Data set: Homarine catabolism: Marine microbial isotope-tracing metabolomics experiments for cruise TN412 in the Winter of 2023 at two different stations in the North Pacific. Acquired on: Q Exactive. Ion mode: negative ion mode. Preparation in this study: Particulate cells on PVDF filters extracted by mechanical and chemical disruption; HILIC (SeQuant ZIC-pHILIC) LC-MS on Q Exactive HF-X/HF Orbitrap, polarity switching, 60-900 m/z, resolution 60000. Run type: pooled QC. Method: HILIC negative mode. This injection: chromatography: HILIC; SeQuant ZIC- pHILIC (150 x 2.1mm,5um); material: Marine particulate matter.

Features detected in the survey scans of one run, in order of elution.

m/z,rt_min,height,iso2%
132.056,12.58,1.3e5,-
74.024,12.58,7.6e4,-
120.056,12.58,6.3e4,-
126.016,12.58,3.3e4,-
199.985,12.58,3.2e4,-
166.957,12.60,9.1e4,-
188.056,12.60,7.2e4,-
206.047,12.60,5.3e4,-
114.935,12.60,3.8e4,-
250.948,12.60,3.3e4,-
134.894,12.61,2.4e5,-
122.967,12.61,2.2e5,-
162.959,12.61,1.8e5,-
204.913,12.61,1.7e5,-
116.959,12.61,1.7e5,-
80.011,12.61,1.4e5,-
146.965,12.61,1.3e5,-
249.970,12.61,1.2e5,-
228.932,12.61,1.1e5,-
96.959,12.61,9.9e4,-
141.001,12.61,9.0e4,-
244.906,12.61,8.6e4,-
138.941,12.61,8.4e4,-
310.878,12.61,8.1e4,-
139.975,12.61,7.0e4,-
144.975,12.61,6.3e4,-
182.931,12.61,6.2e4,-
178.934,12.61,6.1e4,-
294.904,12.61,5.5e4,-
220.887,12.61,5.2e4,-
212.132,12.61,4.6e4,-
267.072,12.61,3.6e4,-
189.013,12.61,3.2e4,-
239.140,12.61,2.6e4,-
145.050,12.63,1.2e5,-
235.954,12.63,3.1e4,-
148.961,12.63,2.9e4,-
236.030,12.65,3.3e4,-
214.048,12.68,1.8e5,-
284.268,12.69,3.0e4,-
61.027,12.71,7.3e4,-
273.993,12.71,6.1e4,-
283.630,12.71,3.4e4,-
307.968,12.71,3.4e4,-
202.003,12.73,1.1e5,-
186.025,12.74,3.9e4,-
208.020,12.76,1.7e5,-
174.041,12.76,7.8e4,-
223.994,12.76,5.7e4,-
283.638,12.76,4.3e4,-
316.078,12.76,3.6e4,-
184.001,12.77,9.9e4,-
106.068,12.77,7.4e4,-
133.051,12.77,7.2e4,-
241.996,12.77,5.2e4,-
353.027,12.77,3.7e4,-
169.024,12.79,6.6e4,-
231.023,12.79,5.5e4,-
293.176,12.79,2.4e4,-
149.055,12.80,1.4e5,-
337.063,12.80,1.4e5,-
151.056,12.80,1.3e5,-
150.052,12.80,1.1e5,-
150.059,12.80,1.0e5,-
321.095,12.80,8.1e4,-
353.038,12.80,4.8e4,-
86.024,12.80,4.1e4,-
331.056,12.80,3.4e4,-
129.018,12.80,2.4e4,-
87.044,12.82,2.2e5,-
107.065,12.82,1.2e5,-
134.048,12.82,9.2e4,-
129.031,12.82,8.5e4,-
181.014,12.82,7.3e4,-
359.045,12.82,6.3e4,-
331.046,12.82,5.0e4,-
357.134,12.82,4.6e4,-
343.077,12.82,4.1e4,-
106.062,12.82,2.4e4,-
116.959,12.83,1.4e5,-
78.918,12.83,1.3e5,-
103.052,12.83,7.6e4,-
112.985,12.83,5.5e4,-
375.019,12.83,4.2e4,-
129.091,12.85,8.4e4,-
137.024,12.85,3.2e4,-
61.001,12.87,2.0e5,-
194.997,12.87,9.9e4,-
131.082,12.87,5.9e4,-
61.009,12.87,4.5e4,-
193.071,12.87,3.6e4,-
157.011,12.87,3.5e4,-
143.034,12.87,3.0e4,-
107.035,12.88,1.1e5,-
61.017,12.90,1.2e5,-
191.056,12.90,3.6e4,-
318.059,12.91,6.6e4,-
228.070,12.91,3.3e4,-
82.960,12.91,2.7e4,-
131.034,12.93,1.8e5,-
61.027,12.93,7.0e4,-
361.019,12.94,3.5e4,-
99.044,12.94,3.5e4,-
210.059,12.96,7.0e4,-
135.970,12.97,3.4e4,-
112.998,12.97,2.9e4,-
160.061,12.99,5.6e4,-
339.037,13.01,5.3e4,-
71.013,13.01,5.1e4,-
61.010,13.01,3.5e4,-
154.011,13.02,2.1e5,-
133.026,13.02,7.6e4,-
209.978,13.02,3.2e4,-
293.177,13.02,2.7e4,-
172.957,13.04,2.2e5,-
214.082,13.04,1.2e5,-
341.109,13.04,7.7e4,-
406.903,13.04,4.4e4,-
187.987,13.04,3.9e4,-
293.953,13.04,2.5e4,-
95.024,13.04,2.3e4,-
88.039,13.05,1.2e5,-
161.045,13.05,1.1e5,-
169.985,13.05,4.6e4,-
137.040,13.05,4.6e4,-
187.024,13.05,3.7e4,-
227.980,13.05,3.7e4,-
283.629,13.05,3.3e4,-
61.027,13.07,7.3e4,-
259.977,13.07,4.4e4,-
136.043,13.07,4.3e4,-
194.004,13.08,9.2e4,-
194.939,13.10,3.6e4,-
227.104,13.10,3.1e4,-
177.040,13.12,3.2e4,-
106.040,13.15,2.4e5,-
61.004,13.15,6.7e4,-
254.919,13.15,3.3e4,-
113.023,13.15,2.5e4,-
199.170,13.15,2.5e4,-
227.042,13.16,3.0e4,-
80.974,13.18,5.1e4,-
191.056,13.18,3.5e4,-
167.057,13.19,3.9e4,-
246.930,13.19,3.4e4,-
71.013,13.21,3.4e4,-
159.029,13.23,6.5e4,-
61.010,13.23,3.4e4,-
94.029,13.23,2.3e4,-
304.861,13.24,3.7e4,-
394.851,13.26,3.3e4,-
215.074,13.27,1.6e5,-
83.024,13.27,1.4e5,-
109.040,13.27,1.0e5,-
107.035,13.27,8.5e4,-
61.004,13.27,6.5e4,-
145.051,13.27,4.9e4,-
284.268,13.27,3.9e4,-
192.988,13.27,2.3e4,-
172.970,13.29,2.7e4,-
171.006,13.31,7.1e4,-
172.916,13.31,5.5e4,-
148.961,13.31,3.4e4,-
344.854,13.31,3.3e4,-
212.874,13.31,2.7e4,-
150.937,13.34,4.2e4,-
78.958,13.35,5.5e4,-
144.975,13.35,4.8e4,-
61.006,13.35,3.5e4,-
114.935,13.35,3.4e4,-
148.112,13.37,3.0e4,-
61.017,13.38,7.8e4,-
61.027,13.40,5.0e4,-
157.011,13.40,2.8e4,-
137.940,13.42,9.3e4,-
129.018,13.42,6.2e4,-
88.003,13.42,2.6e4,-
165.019,13.43,1.1e5,-
180.958,13.43,6.9e4,-
323.029,13.43,5.2e4,-
160.949,13.43,2.2e4,-
94.963,13.43,1.7e4,-
294.904,13.45,3.6e4,-
199.170,13.45,2.7e4,-
239.113,13.45,2.0e4,-
190.918,13.46,3.5e4,-
133.032,13.46,1.9e4,-
86.024,13.48,3.3e4,-
128.034,13.48,2.9e4,-
227.042,13.48,2.6e4,-
410.825,13.48,2.0e4,-
61.027,13.50,6.0e4,-
220.887,13.50,3.0e4,-
122.967,13.51,1.7e5,-
206.046,13.51,4.8e4,-
157.011,13.51,2.9e4,-
138.910,13.51,2.8e4,-
120.971,13.51,2.6e4,-
168.050,13.53,3.6e4,-
195.029,13.53,3.4e4,-
